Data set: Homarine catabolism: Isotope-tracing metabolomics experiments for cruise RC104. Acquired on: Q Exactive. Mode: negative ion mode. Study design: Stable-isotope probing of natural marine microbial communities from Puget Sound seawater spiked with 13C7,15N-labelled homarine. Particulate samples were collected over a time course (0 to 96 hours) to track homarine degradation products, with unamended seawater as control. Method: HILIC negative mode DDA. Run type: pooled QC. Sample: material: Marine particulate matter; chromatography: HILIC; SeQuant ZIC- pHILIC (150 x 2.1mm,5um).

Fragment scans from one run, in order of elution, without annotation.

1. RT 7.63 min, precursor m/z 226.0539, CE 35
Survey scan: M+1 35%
strong (>30%): 57.0333 156.0115 226.0537
medium (5-30%): 61.9871 92.0493 141.0004
weak (<5%): 63.9612 74.9926

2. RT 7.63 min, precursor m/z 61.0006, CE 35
strong (>30%): 60.9918

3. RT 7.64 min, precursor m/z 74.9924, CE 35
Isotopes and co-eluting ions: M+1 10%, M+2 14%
strong (>30%): 74.9925
weak (<5%): 59.9661

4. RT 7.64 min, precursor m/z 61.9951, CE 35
strong (>30%): 61.9871
medium (5-30%): 61.9951

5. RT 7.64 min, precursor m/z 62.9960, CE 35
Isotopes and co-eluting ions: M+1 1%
strong (>30%): 62.9961

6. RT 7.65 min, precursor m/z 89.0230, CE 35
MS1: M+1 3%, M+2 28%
strong (>30%): 89.0231
weak (<5%): 70.1482 71.0125 87.0075

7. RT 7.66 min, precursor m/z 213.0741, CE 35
strong (>30%): 213.0779
medium (5-30%): 63.9612 64.9690 147.0998 149.1154
weak (<5%): 65.9684 92.0493 93.0527 136.0428 137.0463 141.0005 142.0041 148.1122 157.0152

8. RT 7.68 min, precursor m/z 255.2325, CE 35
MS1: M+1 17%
strong (>30%): 255.2326
weak (<5%): 218.8770

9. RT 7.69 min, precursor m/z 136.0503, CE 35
strong (>30%): 63.9612 96.0316 106.0398 109.0396 118.0399 136.0505
medium (5-30%): 61.9870 65.0131 65.9973 67.0289 77.0130 77.9643 94.0397 95.0238

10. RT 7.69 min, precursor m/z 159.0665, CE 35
strong (>30%): 61.9871 65.0133 74.9926 78.9176 85.0282 132.0556 132.9833 159.0664
medium (5-30%): 76.9901 97.0283 106.0398 115.0391 129.0183 141.0182

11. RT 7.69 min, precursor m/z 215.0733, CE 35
strong (>30%): 215.0735
medium (5-30%): 65.9570 66.9648 143.9997 147.0998 149.1155
weak (<5%): 92.0493 93.0527 138.0386 139.0417 142.9962 144.0080 148.9608 159.0107

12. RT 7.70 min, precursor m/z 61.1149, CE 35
strong (>30%): 60.9918

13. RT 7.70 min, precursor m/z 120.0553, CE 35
strong (>30%): 120.0555
medium (5-30%): 61.9871
weak (<5%): 65.0133 65.8818 65.9170 78.8897 79.0289 103.9191

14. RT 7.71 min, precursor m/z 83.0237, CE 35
strong (>30%): 83.0237
weak (<5%): 56.0004 60.9142 65.0133 66.9579 75.9074

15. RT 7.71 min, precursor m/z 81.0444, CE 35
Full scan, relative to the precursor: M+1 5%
strong (>30%): 81.0445
medium (5-30%): 65.0133
weak (<5%): 64.0180

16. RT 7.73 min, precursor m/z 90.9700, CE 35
strong (>30%): 90.9701
medium (5-30%): 50.0024 74.9896
weak (<5%): 59.0126 59.9661 64.0181 65.0134 75.9611

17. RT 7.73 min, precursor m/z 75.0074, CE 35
strong (>30%): 59.9660

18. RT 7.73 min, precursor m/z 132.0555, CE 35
strong (>30%): 67.0289 91.0289 132.0556
medium (5-30%): 64.0180 65.0132 74.9925 81.0445 93.0000 105.0445
weak (<5%): 77.0132

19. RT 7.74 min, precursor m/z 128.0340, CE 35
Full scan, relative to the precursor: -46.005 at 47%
strong (>30%): 128.0341
weak (<5%): 60.9740 62.9980 67.0401 69.9303 69.9949 73.0527 79.9563

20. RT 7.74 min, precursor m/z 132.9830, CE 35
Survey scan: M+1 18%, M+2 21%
strong (>30%): 132.9832
medium (5-30%): 65.0132 74.9925 93.0000
weak (<5%): 50.9001 62.9101 67.0289 70.0940 74.9896 91.0288 92.0241 92.0322 105.0445 106.0398

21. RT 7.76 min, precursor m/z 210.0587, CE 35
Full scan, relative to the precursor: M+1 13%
strong (>30%): 141.0004 156.0114 210.0587
medium (5-30%): 63.9612 64.9690 92.0492
weak (<5%): 124.9902 146.0963 183.0663

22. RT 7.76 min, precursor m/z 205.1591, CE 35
strong (>30%): 205.1591
weak (<5%): 56.9945 61.9871 123.9009 125.8985 164.9700 166.0535

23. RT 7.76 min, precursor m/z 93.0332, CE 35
strong (>30%): 93.0332
weak (<5%): 65.0132 65.0384 65.9973 73.0102 74.9895 90.9698

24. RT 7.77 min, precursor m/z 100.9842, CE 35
strong (>30%): 74.9925
medium (5-30%): 56.9946 58.0286 60.9919 61.9587 67.0472 69.9051 69.9302

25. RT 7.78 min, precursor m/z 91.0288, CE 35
strong (>30%): 91.0289
medium (5-30%): 50.0024 74.9895
weak (<5%): 51.9947 59.0126 59.9660 64.0180 65.0132 75.9609 82.9104

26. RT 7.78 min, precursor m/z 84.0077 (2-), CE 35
strong (>30%): 57.0332 60.0394 63.5263 64.3056 67.9619 69.9911 70.0202 74.4660 98.0310 98.3936 153.9805 154.8302

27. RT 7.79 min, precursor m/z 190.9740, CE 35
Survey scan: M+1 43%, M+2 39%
strong (>30%): 190.9741
weak (<5%): 50.9542 74.9924 82.0397 90.9699 93.0436 108.0555 121.0513 132.9831 150.9583 164.9388

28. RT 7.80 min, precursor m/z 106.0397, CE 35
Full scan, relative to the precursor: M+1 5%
strong (>30%): 106.0398
medium (5-30%): 59.9953 64.0180 65.0133
weak (<5%): 79.0289 103.9189

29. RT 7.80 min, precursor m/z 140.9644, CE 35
strong (>30%): 74.9925
medium (5-30%): 63.9612 96.9586

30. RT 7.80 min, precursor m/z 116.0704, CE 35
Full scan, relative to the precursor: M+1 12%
strong (>30%): 89.0132 99.9245 116.0705
medium (5-30%): 50.0645 59.9840 65.0134 73.0028 74.0234 82.8734

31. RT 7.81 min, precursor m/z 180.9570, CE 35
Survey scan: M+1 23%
strong (>30%): 74.9925 140.9644
medium (5-30%): 80.9155 158.9751
weak (<5%): 180.9571

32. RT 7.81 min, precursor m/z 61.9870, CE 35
strong (>30%): 61.9871
medium (5-30%): 61.9951

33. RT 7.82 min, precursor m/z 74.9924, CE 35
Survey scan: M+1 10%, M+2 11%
strong (>30%): 74.9925
weak (<5%): 59.9660

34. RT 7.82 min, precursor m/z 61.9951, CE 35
strong (>30%): 61.9871
medium (5-30%): 61.9951

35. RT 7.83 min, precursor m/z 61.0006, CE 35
strong (>30%): 60.9919

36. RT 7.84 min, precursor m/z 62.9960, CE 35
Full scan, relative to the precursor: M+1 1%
strong (>30%): 62.9961

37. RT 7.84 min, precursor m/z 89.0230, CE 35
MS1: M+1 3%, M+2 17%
strong (>30%): 89.0231
weak (<5%): 62.0024 71.0126 74.9926 87.0075

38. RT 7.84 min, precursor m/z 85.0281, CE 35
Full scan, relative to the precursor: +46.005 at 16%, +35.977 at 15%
strong (>30%): 85.0282
medium (5-30%): 57.9770 68.9549 69.9159 73.0139

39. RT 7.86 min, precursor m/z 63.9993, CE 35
strong (>30%): 63.9994
weak (<5%): 60.0268

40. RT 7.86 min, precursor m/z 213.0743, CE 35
strong (>30%): 213.0778
medium (5-30%): 63.9612 64.9690 147.0997 149.1154
weak (<5%): 65.9683 92.0492 93.0526 136.0427 141.0004 142.0040 148.1122 156.0113 157.0150

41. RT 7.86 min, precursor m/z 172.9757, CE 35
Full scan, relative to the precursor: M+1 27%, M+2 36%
strong (>30%): 74.9925 132.9832 154.9463 172.9759
medium (5-30%): 65.0132 67.0288 90.9700 91.0287 132.0556 146.0350

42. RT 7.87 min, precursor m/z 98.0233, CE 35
strong (>30%): 98.0235
medium (5-30%): 70.0285
weak (<5%): 56.9390 61.0832 69.9752

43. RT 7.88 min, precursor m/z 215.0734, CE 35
strong (>30%): 215.0734
medium (5-30%): 65.9570 66.9648 147.0997 149.1154
weak (<5%): 92.0493 93.0526 138.0383 139.0414 142.9961 143.9997 144.0080 148.9608 159.0104

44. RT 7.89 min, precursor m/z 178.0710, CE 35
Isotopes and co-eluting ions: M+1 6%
strong (>30%): 60.9919 61.9871 80.9156
medium (5-30%): 58.0585 78.9176 79.9560 82.0397 82.9488 111.1393 135.0300 136.0502 158.9012

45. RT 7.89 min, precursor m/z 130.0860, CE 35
strong (>30%): 130.0862
medium (5-30%): 65.0132 89.0132
weak (<5%): 52.0140 93.9115 113.8755

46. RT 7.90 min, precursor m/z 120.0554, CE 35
strong (>30%): 120.0555
medium (5-30%): 61.9871
weak (<5%): 65.0133 65.9973 79.0289 87.9966 103.9189

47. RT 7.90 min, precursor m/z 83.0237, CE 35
strong (>30%): 83.0238
weak (<5%): 65.0133 66.9219 66.9437 66.9459 66.9579 72.9811

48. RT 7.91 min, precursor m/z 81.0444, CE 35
strong (>30%): 81.0445
medium (5-30%): 64.0180 65.0132
weak (<5%): 72.9826

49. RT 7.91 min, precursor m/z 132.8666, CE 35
strong (>30%): 132.8667
medium (5-30%): 65.0132 74.9925 91.0288 93.0000 106.0397
weak (<5%): 67.0288 68.0242 74.9895 82.0397 87.0438 92.0241 92.0323 128.0690

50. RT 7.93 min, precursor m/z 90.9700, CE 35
strong (>30%): 90.9700
medium (5-30%): 50.0023 74.9895
weak (<5%): 59.0125 59.9660 64.0180 65.0132 68.9471 69.9227 75.9608 83.9542

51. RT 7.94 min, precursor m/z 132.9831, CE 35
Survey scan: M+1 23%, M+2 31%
strong (>30%): 132.9832
medium (5-30%): 65.0133 74.9925 93.0001
weak (<5%): 67.0092 67.0288 74.9896 82.0397 85.0282 87.0437 91.0288 92.0241 92.0323 106.0397

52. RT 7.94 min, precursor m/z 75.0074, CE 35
strong (>30%): 59.9660

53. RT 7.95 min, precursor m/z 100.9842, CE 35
strong (>30%): 56.9944 74.9925
medium (5-30%): 58.0285 60.9918

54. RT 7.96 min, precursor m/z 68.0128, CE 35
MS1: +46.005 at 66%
strong (>30%): 50.0024 68.0129
weak (<5%): 65.9973

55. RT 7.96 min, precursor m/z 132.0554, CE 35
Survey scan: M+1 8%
strong (>30%): 67.0289 91.0288 132.0555
medium (5-30%): 64.0180 65.0132 74.9925 77.0133 81.0445 105.0445
weak (<5%): 93.0000

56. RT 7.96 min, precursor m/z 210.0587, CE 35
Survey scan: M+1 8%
strong (>30%): 141.0004 156.0114 210.0588
medium (5-30%): 63.9612 64.9690 92.0492 124.9902
weak (<5%): 61.9871 183.0667

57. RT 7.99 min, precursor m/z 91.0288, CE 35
strong (>30%): 91.0289
medium (5-30%): 50.0024 64.0181 74.9895
weak (<5%): 59.0125 59.9538 59.9661 65.0132 73.0537 75.9610

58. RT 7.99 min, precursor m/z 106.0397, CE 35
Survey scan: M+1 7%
strong (>30%): 106.0398
medium (5-30%): 64.0180 65.0132
weak (<5%): 59.9952 79.0288

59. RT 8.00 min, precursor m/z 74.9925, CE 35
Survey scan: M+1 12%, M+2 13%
strong (>30%): 74.9925
weak (<5%): 59.9660

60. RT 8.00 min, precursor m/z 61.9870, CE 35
strong (>30%): 61.9871
medium (5-30%): 61.9951

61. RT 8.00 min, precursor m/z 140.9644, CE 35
strong (>30%): 74.9925
medium (5-30%): 63.9612
weak (<5%): 96.9589

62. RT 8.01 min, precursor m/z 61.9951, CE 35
strong (>30%): 61.9871
medium (5-30%): 61.9951

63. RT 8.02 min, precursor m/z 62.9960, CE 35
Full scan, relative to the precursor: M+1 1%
strong (>30%): 62.9961

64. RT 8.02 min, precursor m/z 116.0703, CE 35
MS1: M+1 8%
strong (>30%): 89.0131 116.0705
medium (5-30%): 58.0285 65.0133 74.0235 75.9933 98.0231 99.9245

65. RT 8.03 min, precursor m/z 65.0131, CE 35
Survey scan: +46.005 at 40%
strong (>30%): 65.0133
weak (<5%): 63.9612 64.0054 64.9690 64.9785

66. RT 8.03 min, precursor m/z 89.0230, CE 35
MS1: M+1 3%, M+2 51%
strong (>30%): 89.0231
weak (<5%): 52.9274 71.0125 72.9335 79.8731 87.0075

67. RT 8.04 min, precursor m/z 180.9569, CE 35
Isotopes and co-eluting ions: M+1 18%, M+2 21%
strong (>30%): 74.9925 140.9645
medium (5-30%): 80.9156 158.9752 168.9480

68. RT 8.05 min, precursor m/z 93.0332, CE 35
strong (>30%): 93.0333
weak (<5%): 60.9339 61.9305 61.9728 65.0133 65.0384 65.9972 66.0167 66.0337 69.0021 73.0103 74.9894

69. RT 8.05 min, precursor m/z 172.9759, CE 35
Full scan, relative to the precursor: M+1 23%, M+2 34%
strong (>30%): 74.9925 132.9832 154.9464 172.9760
medium (5-30%): 90.9701 91.0288 132.0556 146.0349
weak (<5%): 133.9840

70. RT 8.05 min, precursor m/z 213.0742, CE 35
strong (>30%): 213.0780
medium (5-30%): 63.9612 64.9690 147.0999 149.1155
weak (<5%): 92.0493 93.0527 136.0427 137.0463 141.0005 142.0041 148.1122 156.0114 157.0154

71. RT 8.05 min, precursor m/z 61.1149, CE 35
strong (>30%): 60.9919

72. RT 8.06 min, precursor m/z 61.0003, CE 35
strong (>30%): 60.9918

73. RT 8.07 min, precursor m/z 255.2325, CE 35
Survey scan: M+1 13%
strong (>30%): 255.2326
weak (<5%): 218.1831

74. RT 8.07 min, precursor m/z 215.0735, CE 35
strong (>30%): 215.0735
medium (5-30%): 65.9570 66.9648 147.0998 148.9608 149.1154
weak (<5%): 92.0493 93.0526 132.9834 138.0384 142.9964 143.9996 144.0081 159.0109

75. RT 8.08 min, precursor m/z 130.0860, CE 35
strong (>30%): 130.0862
medium (5-30%): 65.0133 89.0131
weak (<5%): 53.0399 103.9190 121.0471

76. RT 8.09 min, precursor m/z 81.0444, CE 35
strong (>30%): 81.0445
medium (5-30%): 65.0132
weak (<5%): 64.0179

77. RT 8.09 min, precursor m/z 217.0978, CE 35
strong (>30%): 61.9872 70.0717 74.9925 127.1291 132.9832 134.9809 145.0116 148.9606 150.9584 160.2048 202.0047

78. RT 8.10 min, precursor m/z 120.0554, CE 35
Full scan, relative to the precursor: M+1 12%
strong (>30%): 120.0555
medium (5-30%): 61.9871
weak (<5%): 66.9648 69.9419 69.9524 103.9188

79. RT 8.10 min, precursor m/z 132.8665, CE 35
strong (>30%): 132.8667
medium (5-30%): 74.9925 91.0289 93.0001
weak (<5%): 55.0033 65.0133 67.0290 67.0755 74.9897 87.0439 92.0321 106.0398 112.8989

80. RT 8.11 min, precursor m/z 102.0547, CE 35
strong (>30%): 73.0282 102.0547
medium (5-30%): 61.9871 74.9925 75.9932 91.8916

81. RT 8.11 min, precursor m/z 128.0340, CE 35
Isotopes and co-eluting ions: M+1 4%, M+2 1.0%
strong (>30%): 128.0341
weak (<5%): 65.9426 75.8917 82.0285 84.0442 118.8391

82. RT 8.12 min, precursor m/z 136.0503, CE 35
strong (>30%): 63.9612 77.9642 118.0400 136.0505
medium (5-30%): 65.0133 67.0290 73.0270 73.0550 81.0445 92.0494 93.0333 96.0316 106.0399 109.0394

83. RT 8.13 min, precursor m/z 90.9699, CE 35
strong (>30%): 90.9701
medium (5-30%): 50.0024 74.9895
weak (<5%): 59.0126 59.9661 64.0180 65.0133 68.9339 75.9609

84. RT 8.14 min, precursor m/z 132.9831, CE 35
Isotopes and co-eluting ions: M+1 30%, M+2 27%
strong (>30%): 132.9832
medium (5-30%): 74.9925 93.0001
weak (<5%): 65.0133 74.9897 82.0398 87.0440 91.0288 92.0323 106.0397 115.0207

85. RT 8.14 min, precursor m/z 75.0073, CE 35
strong (>30%): 59.9660

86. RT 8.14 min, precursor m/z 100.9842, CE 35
strong (>30%): 74.9926
medium (5-30%): 56.9945 58.0287 60.9918 72.9003

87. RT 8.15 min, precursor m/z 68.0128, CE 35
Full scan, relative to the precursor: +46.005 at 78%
strong (>30%): 50.0024 68.0129
weak (<5%): 65.9972

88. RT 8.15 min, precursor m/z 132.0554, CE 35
strong (>30%): 67.0289 91.0289 132.0555
medium (5-30%): 64.0180 65.0132 74.9925 81.0445 92.9999 105.0444
weak (<5%): 77.0132

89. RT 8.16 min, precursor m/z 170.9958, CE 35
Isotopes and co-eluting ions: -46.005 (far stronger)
strong (>30%): 96.9588 170.9960
weak (<5%): 144.0557

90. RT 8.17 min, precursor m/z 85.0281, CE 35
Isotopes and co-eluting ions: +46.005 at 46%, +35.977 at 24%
strong (>30%): 85.0282
medium (5-30%): 52.9218 68.9550 80.0177

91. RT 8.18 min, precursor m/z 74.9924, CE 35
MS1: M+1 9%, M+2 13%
strong (>30%): 74.9925
weak (<5%): 59.9660
